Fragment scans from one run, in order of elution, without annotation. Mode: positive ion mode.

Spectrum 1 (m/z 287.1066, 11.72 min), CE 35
idx,Mass,I(rel)
1,246.024,1.00
2,225.044,0.23
3,175.049,0.11
4,135.156,0.10
5,277.759,0.10
6,223.027,0.10
7,241.073,0.10
8,187.216,0.10
9,230.244,0.09
10,157.145,0.09
11,198.216,0.08
12,189.080,0.07
13,215.134,0.07
14,124.939,0.06

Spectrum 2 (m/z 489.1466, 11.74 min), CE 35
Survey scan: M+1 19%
idx,Mass,I(rel)
1,245.061,1.00
2,336.973,0.17
3,471.262,0.15
4,424.845,0.13
5,409.395,0.11
6,442.934,0.08
7,326.146,0.08
8,341.138,0.06
9,314.357,0.06
10,394.807,0.05
11,472.398,0.05
12,453.454,0.05
13,307.094,0.04
14,342.270,0.04

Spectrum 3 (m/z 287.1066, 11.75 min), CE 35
idx,Mass,I(rel)
1,245.983,1.00
2,269.142,0.31
3,225.041,0.24
4,223.028,0.12
5,251.130,0.08
6,217.872,0.07
7,174.918,0.06
8,231.018,0.06
9,270.226,0.05
10,156.980,0.05
11,249.809,0.05
12,241.072,0.05
13,198.162,0.05
14,196.989,0.05

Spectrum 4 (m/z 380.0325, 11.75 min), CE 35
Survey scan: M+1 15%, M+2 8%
idx,Mass,I(rel)
1,311.947,1.00

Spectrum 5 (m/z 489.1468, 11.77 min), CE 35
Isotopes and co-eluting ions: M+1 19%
idx,Mass,I(rel)
1,245.026,1.00
2,471.076,0.39
3,472.266,0.20
4,461.190,0.15
5,366.323,0.13
6,327.154,0.13
7,384.897,0.11
8,343.277,0.10
9,480.899,0.10
10,263.074,0.09
11,313.086,0.08
12,391.310,0.06
13,411.114,0.06
14,298.301,0.05

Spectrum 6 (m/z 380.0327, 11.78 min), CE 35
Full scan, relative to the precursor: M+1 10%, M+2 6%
idx,Mass,I(rel)
1,311.943,1.00

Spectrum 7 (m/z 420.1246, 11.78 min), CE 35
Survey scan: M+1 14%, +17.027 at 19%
idx,Mass,I(rel)
1,402.112,1.00
2,408.240,0.80
3,351.779,0.42
4,411.134,0.27
5,396.184,0.26
6,374.166,0.26
7,407.257,0.23
8,245.093,0.19
9,358.140,0.18
10,384.079,0.16
11,181.905,0.16
12,364.955,0.15
13,349.792,0.12
14,287.890,0.12

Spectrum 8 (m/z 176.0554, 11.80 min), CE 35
idx,Mass,I(rel)
1,157.977,1.00
2,130.069,0.15

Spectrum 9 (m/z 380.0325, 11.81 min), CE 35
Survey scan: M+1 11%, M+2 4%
idx,Mass,I(rel)
1,311.944,1.00

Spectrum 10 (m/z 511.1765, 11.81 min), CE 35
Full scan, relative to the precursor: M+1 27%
idx,Mass,I(rel)
1,245.086,1.00
2,493.159,0.11
3,502.901,0.11
4,363.225,0.09
5,349.298,0.06
6,382.181,0.05
7,502.217,0.05
8,417.758,0.05
9,398.870,0.04
10,458.917,0.04
11,289.242,0.04
12,310.049,0.04
13,342.234,0.04
14,347.727,0.03

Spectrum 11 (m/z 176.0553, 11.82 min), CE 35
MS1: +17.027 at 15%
idx,Mass,I(rel)
1,158.006,1.00
2,130.100,0.15

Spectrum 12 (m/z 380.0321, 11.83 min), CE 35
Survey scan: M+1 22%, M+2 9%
idx,Mass,I(rel)
1,311.927,1.00

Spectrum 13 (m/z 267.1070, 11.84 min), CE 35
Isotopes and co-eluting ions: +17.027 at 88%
idx,Mass,I(rel)
1,136.104,1.00

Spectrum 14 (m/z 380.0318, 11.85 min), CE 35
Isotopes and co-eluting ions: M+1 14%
idx,Mass,I(rel)
1,311.947,1.00

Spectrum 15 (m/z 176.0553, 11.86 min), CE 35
idx,Mass,I(rel)
1,158.006,1.00
2,130.055,0.15

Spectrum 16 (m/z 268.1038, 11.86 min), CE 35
idx,Mass,I(rel)
1,136.084,1.00

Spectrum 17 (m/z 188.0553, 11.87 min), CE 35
idx,Mass,I(rel)
1,170.038,1.00

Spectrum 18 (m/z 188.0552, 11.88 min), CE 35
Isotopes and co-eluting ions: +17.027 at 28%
idx,Mass,I(rel)
1,170.049,1.00

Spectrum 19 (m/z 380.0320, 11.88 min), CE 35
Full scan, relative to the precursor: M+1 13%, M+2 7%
idx,Mass,I(rel)
1,311.947,1.00

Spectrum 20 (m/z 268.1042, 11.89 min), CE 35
idx,Mass,I(rel)
1,136.075,1.00

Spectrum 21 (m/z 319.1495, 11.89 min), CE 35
idx,Mass,I(rel)
1,132.173,1.00
2,301.071,0.06
3,188.217,0.05
4,157.087,0.05
5,155.908,0.03
6,270.146,0.02

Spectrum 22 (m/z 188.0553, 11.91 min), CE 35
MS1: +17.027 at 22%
idx,Mass,I(rel)
1,170.049,1.00

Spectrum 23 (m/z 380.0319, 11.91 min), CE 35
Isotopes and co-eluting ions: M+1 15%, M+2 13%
idx,Mass,I(rel)
1,311.955,1.00

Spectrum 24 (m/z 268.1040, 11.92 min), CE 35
idx,Mass,I(rel)
1,136.094,1.00

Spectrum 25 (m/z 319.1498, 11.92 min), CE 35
idx,Mass,I(rel)
1,132.150,1.00
2,157.134,0.09
3,156.200,0.08
4,301.130,0.05
5,139.163,0.04
6,273.195,0.04
7,309.845,0.03
8,263.069,0.03
9,257.233,0.03
10,302.111,0.02

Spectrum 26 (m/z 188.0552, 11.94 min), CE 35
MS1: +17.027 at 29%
idx,Mass,I(rel)
1,170.042,1.00

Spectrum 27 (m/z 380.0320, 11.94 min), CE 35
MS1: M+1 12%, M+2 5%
idx,Mass,I(rel)
1,311.931,1.00

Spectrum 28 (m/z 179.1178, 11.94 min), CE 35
idx,Mass,I(rel)
1,161.088,1.00
2,151.074,0.50
3,133.148,0.35
4,138.038,0.26
5,169.854,0.25
6,147.058,0.20
7,162.091,0.15
8,119.136,0.12
9,155.865,0.11
10,166.900,0.08
11,158.061,0.08
12,123.076,0.08
13,106.980,0.07
14,132.035,0.06

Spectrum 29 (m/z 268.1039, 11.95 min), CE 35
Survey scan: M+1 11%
idx,Mass,I(rel)
1,136.101,1.00

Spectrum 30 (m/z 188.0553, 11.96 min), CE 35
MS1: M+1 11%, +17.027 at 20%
idx,Mass,I(rel)
1,170.097,1.00

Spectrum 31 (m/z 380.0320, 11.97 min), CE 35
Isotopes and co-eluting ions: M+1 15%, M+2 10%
idx,Mass,I(rel)
1,311.964,1.00

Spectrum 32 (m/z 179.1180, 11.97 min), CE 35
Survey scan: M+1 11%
idx,Mass,I(rel)
1,161.160,1.00
2,151.084,0.74
3,147.104,0.42
4,132.950,0.37
5,169.788,0.35
6,138.024,0.30
7,162.029,0.24
8,167.151,0.22
9,158.196,0.21
10,119.101,0.13
11,123.111,0.11
12,105.099,0.05
13,106.963,0.05
14,92.006,0.05

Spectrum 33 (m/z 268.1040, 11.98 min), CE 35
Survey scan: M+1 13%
idx,Mass,I(rel)
1,136.031,1.00

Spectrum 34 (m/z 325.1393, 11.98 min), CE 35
idx,Mass,I(rel)
1,268.163,1.00
2,138.154,0.60
3,269.155,0.34
4,212.156,0.04

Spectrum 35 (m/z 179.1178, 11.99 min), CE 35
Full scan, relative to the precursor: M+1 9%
idx,Mass,I(rel)
1,161.115,1.00
2,151.108,0.45
3,169.960,0.41
4,133.087,0.31
5,137.147,0.26
6,157.953,0.23
7,138.101,0.21
8,147.175,0.20
9,162.090,0.14
10,86.115,0.14
11,166.869,0.13
12,103.141,0.07
13,132.051,0.06
14,142.967,0.06

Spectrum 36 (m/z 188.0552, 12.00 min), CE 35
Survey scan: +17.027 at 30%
idx,Mass,I(rel)
1,170.065,1.00

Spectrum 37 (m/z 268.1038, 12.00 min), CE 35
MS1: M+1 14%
idx,Mass,I(rel)
1,136.086,1.00

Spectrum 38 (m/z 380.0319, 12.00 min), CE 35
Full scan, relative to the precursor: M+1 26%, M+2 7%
idx,Mass,I(rel)
1,311.929,1.00

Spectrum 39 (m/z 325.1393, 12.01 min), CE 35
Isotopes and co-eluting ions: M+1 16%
idx,Mass,I(rel)
1,268.144,1.00
2,138.151,0.50
3,269.160,0.29
4,212.190,0.04

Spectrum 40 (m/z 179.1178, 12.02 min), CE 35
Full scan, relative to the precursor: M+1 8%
idx,Mass,I(rel)
1,161.067,1.00
2,151.083,0.53
3,133.116,0.41
4,158.176,0.38
5,147.038,0.31
6,138.069,0.21
7,162.039,0.19
8,119.097,0.13
9,117.084,0.07
10,142.987,0.06
11,94.867,0.05
12,167.034,0.05
13,169.914,0.05
14,131.113,0.05

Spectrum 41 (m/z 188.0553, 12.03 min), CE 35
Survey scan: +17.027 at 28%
idx,Mass,I(rel)
1,170.055,1.00

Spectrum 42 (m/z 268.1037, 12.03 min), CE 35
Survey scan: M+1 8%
idx,Mass,I(rel)
1,136.098,1.00

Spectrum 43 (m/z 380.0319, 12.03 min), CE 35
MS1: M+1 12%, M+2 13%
idx,Mass,I(rel)
1,311.947,1.00

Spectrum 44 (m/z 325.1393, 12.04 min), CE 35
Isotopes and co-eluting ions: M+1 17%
idx,Mass,I(rel)
1,268.210,1.00
2,138.098,1.00
3,121.117,0.53
4,269.175,0.22
5,212.077,0.03

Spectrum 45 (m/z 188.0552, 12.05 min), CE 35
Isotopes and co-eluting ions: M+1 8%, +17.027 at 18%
idx,Mass,I(rel)
1,170.038,1.00

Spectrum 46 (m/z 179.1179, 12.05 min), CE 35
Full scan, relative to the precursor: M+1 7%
idx,Mass,I(rel)
1,161.120,1.00
2,151.107,0.76
3,147.153,0.62
4,133.137,0.59
5,162.169,0.40
6,138.124,0.25
7,132.064,0.17
8,117.080,0.15
9,91.092,0.13
10,158.204,0.13
11,165.209,0.10
12,147.869,0.10
13,105.009,0.07
14,106.959,0.05

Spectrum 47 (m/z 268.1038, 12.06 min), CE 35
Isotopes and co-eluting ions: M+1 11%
idx,Mass,I(rel)
1,136.091,1.00

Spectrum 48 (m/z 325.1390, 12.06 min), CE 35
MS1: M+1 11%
idx,Mass,I(rel)
1,138.132,1.00
2,268.204,0.70
3,121.105,0.53
4,269.264,0.18

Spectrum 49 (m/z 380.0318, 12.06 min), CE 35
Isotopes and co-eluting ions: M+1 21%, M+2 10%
idx,Mass,I(rel)
1,311.931,1.00

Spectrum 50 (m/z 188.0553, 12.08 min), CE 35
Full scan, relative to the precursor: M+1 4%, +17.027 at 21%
idx,Mass,I(rel)
1,170.047,1.00

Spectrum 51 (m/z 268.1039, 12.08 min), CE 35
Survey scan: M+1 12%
idx,Mass,I(rel)
1,136.099,1.00

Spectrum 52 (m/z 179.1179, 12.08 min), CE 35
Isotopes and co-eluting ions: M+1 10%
idx,Mass,I(rel)
1,161.154,1.00
2,151.008,0.49
3,147.186,0.44
4,133.047,0.33
5,170.122,0.25
6,138.049,0.23
7,137.152,0.19
8,91.069,0.18
9,162.032,0.16
10,121.088,0.14
11,158.163,0.13
12,164.038,0.11
13,135.026,0.07
14,80.972,0.06

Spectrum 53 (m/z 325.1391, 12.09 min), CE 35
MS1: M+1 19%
idx,Mass,I(rel)
1,138.073,1.00
2,121.092,0.56
3,268.179,0.52
4,269.186,0.13

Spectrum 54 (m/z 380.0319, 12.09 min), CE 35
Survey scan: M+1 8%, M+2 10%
idx,Mass,I(rel)
1,311.900,1.00

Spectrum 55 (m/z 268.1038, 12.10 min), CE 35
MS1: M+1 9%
idx,Mass,I(rel)
1,136.109,1.00

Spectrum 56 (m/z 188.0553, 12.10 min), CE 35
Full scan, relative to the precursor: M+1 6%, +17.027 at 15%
idx,Mass,I(rel)
1,170.058,1.00

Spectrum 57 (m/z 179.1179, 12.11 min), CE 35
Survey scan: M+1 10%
idx,Mass,I(rel)
1,161.197,1.00
2,151.018,0.58
3,138.083,0.55
4,132.978,0.31
5,162.009,0.23
6,147.187,0.22
7,91.097,0.12
8,149.895,0.11
9,142.984,0.08
10,170.000,0.07
11,108.029,0.05
12,116.134,0.05
13,169.128,0.04
14,86.099,0.03

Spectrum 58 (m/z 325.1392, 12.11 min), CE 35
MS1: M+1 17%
idx,Mass,I(rel)
1,138.086,1.00
2,268.156,0.87
3,121.135,0.53
4,269.150,0.26
5,212.159,0.03

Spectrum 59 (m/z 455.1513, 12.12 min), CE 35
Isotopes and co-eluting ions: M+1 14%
idx,Mass,I(rel)
1,268.099,1.00
2,326.021,0.23
3,314.301,0.06
4,135.981,0.05
5,437.144,0.05
6,438.393,0.03
7,446.103,0.03
8,362.146,0.03
9,347.356,0.03
10,272.304,0.02

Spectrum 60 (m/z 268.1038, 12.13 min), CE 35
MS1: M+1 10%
idx,Mass,I(rel)
1,136.068,1.00

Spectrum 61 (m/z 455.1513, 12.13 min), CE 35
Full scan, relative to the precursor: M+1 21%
idx,Mass,I(rel)
1,268.111,1.00
2,326.058,0.30
3,136.101,0.12
4,380.144,0.05
5,333.218,0.04
6,176.967,0.04
7,437.184,0.03
8,268.858,0.02
9,289.912,0.02

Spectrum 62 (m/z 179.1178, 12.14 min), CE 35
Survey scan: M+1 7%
idx,Mass,I(rel)
1,161.178,1.00
2,151.124,0.87
3,147.013,0.56
4,123.043,0.35
5,119.077,0.27
6,91.030,0.23
7,107.138,0.15
8,150.177,0.08

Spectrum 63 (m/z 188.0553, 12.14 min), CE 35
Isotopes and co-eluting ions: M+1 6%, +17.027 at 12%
idx,Mass,I(rel)
1,170.038,1.00

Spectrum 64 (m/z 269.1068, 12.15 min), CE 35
idx,Mass,I(rel)
1,137.125,1.00
2,136.099,0.80

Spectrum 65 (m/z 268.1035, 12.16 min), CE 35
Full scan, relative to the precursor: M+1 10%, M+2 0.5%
idx,Mass,I(rel)
1,136.085,1.00

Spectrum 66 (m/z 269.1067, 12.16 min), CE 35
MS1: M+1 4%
idx,Mass,I(rel)
1,137.102,1.00
2,136.115,0.75

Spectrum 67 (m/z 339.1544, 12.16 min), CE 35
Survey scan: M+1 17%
idx,Mass,I(rel)
1,160.099,1.00
2,177.050,0.69
3,322.197,0.57

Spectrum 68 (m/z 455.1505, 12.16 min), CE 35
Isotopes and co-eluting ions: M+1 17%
idx,Mass,I(rel)
1,268.104,1.00
2,326.111,0.47
3,269.010,0.14
4,437.173,0.11
5,445.669,0.08
6,266.222,0.05
7,409.194,0.05
8,399.462,0.04
9,306.233,0.04
10,249.298,0.04
11,396.379,0.04
12,377.182,0.04
13,406.217,0.04
14,401.081,0.03

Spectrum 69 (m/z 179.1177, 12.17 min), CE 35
idx,Mass,I(rel)
1,160.986,1.00
2,169.214,0.27
3,162.002,0.24
4,147.107,0.10

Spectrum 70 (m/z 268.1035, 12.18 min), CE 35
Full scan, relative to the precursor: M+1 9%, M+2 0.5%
idx,Mass,I(rel)
1,136.108,1.00

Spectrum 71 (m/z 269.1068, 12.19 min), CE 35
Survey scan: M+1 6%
idx,Mass,I(rel)
1,137.074,1.00
2,136.097,0.82

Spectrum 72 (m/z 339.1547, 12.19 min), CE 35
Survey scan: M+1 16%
idx,Mass,I(rel)
1,160.115,1.00
2,177.047,0.67
3,322.175,0.53
4,321.305,0.04
5,202.136,0.02

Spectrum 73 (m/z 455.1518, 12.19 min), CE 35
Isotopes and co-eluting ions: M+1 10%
idx,Mass,I(rel)
1,268.186,1.00
2,326.106,0.31
3,437.026,0.18
4,136.134,0.15
5,320.058,0.12
6,156.192,0.10
7,396.054,0.08
8,365.266,0.07
9,380.116,0.06
10,210.974,0.06
11,409.007,0.03
12,321.284,0.03
13,350.116,0.03

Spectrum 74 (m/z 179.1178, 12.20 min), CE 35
idx,Mass,I(rel)
1,151.117,1.00
2,161.134,0.68
3,139.111,0.12

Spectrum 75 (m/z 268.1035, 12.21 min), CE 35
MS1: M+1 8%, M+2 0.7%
idx,Mass,I(rel)
1,136.071,1.00

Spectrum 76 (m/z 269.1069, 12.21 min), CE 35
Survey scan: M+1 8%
idx,Mass,I(rel)
1,137.046,1.00
2,136.084,0.86

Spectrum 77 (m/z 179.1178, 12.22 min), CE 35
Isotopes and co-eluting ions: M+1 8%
idx,Mass,I(rel)
1,160.995,1.00
2,151.115,0.77
3,161.836,0.25
4,135.017,0.23
5,121.057,0.18
6,133.966,0.17
7,147.143,0.15

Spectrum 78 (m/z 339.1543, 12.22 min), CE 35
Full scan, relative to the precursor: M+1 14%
idx,Mass,I(rel)
1,160.131,1.00
2,177.064,0.71
3,322.125,0.51
4,321.248,0.04
5,226.985,0.03
6,201.131,0.02

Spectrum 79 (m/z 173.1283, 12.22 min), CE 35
idx,Mass,I(rel)
1,163.851,1.00
2,155.074,0.97
3,141.152,0.31
4,143.095,0.28
5,150.143,0.24
6,127.026,0.17
7,114.912,0.16
8,101.139,0.08
9,69.003,0.06
10,90.055,0.06
11,87.107,0.06
12,75.061,0.05
13,89.126,0.03
14,137.167,0.02

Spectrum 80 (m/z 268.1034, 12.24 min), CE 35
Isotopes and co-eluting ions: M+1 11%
idx,Mass,I(rel)
1,136.190,1.00

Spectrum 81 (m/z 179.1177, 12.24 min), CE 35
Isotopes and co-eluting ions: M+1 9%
idx,Mass,I(rel)
1,161.200,1.00
2,151.004,0.26
3,91.129,0.18
4,137.050,0.16
5,164.025,0.13
6,156.134,0.12
7,110.937,0.12
8,123.046,0.11
9,134.915,0.10
10,138.144,0.07
11,159.141,0.07

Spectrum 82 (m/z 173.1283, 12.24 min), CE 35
idx,Mass,I(rel)
1,132.105,1.00
2,155.054,0.78
3,156.121,0.21
4,131.159,0.15
5,127.124,0.13
6,117.143,0.06
7,159.893,0.06
8,142.063,0.04
9,141.028,0.03
10,85.111,0.03
11,120.941,0.02
12,74.042,0.02

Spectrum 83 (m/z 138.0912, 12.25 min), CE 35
idx,Mass,I(rel)
1,121.089,1.00

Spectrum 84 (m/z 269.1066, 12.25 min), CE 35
idx,Mass,I(rel)
1,137.107,1.00
2,136.100,0.88

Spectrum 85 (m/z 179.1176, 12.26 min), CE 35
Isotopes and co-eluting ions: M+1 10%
idx,Mass,I(rel)
1,161.178,1.00
2,150.958,0.80
3,162.099,0.36
4,138.017,0.32
5,169.970,0.31
6,165.124,0.27
7,147.103,0.22
8,155.992,0.20
9,91.016,0.19
10,132.002,0.18
11,137.070,0.15
12,143.016,0.14
13,135.130,0.13
14,164.050,0.09

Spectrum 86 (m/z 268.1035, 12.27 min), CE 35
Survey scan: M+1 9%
idx,Mass,I(rel)
1,136.124,1.00

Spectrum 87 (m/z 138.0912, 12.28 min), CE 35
idx,Mass,I(rel)
1,121.074,1.00

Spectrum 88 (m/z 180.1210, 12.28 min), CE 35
idx,Mass,I(rel)
1,162.063,1.00
2,163.113,0.68
3,158.926,0.64
4,157.079,0.58
5,138.156,0.30
6,134.051,0.27
7,139.102,0.20
8,124.126,0.16
9,145.094,0.15
10,157.832,0.14
11,149.098,0.11
12,172.892,0.08
13,98.127,0.05
14,55.021,0.05

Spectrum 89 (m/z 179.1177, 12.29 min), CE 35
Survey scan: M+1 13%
idx,Mass,I(rel)
1,161.185,1.00
2,133.031,0.45
3,147.076,0.39
4,158.029,0.31
5,138.130,0.28
6,137.161,0.24
7,170.175,0.23
8,107.053,0.08
9,159.074,0.07
10,148.124,0.07
11,132.155,0.06
12,105.111,0.06
13,162.140,0.05
14,122.076,0.05

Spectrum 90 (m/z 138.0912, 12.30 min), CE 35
idx,Mass,I(rel)
1,121.084,1.00

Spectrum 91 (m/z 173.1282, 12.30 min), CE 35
idx,Mass,I(rel)
1,132.162,1.00
2,155.064,0.69
3,156.123,0.42
4,149.907,0.34
5,145.152,0.32
6,127.108,0.16
7,163.925,0.16
8,121.057,0.07
9,98.983,0.07
10,89.121,0.05
11,158.171,0.05
12,157.142,0.03
13,113.096,0.03
14,76.017,0.03

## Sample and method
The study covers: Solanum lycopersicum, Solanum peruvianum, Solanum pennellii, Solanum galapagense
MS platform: LTQ-FT (Thermo Fisher Scientific)
This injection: organism: Solanum peruvianum; tissue: fruit; cultivar: LA3858
Dataset: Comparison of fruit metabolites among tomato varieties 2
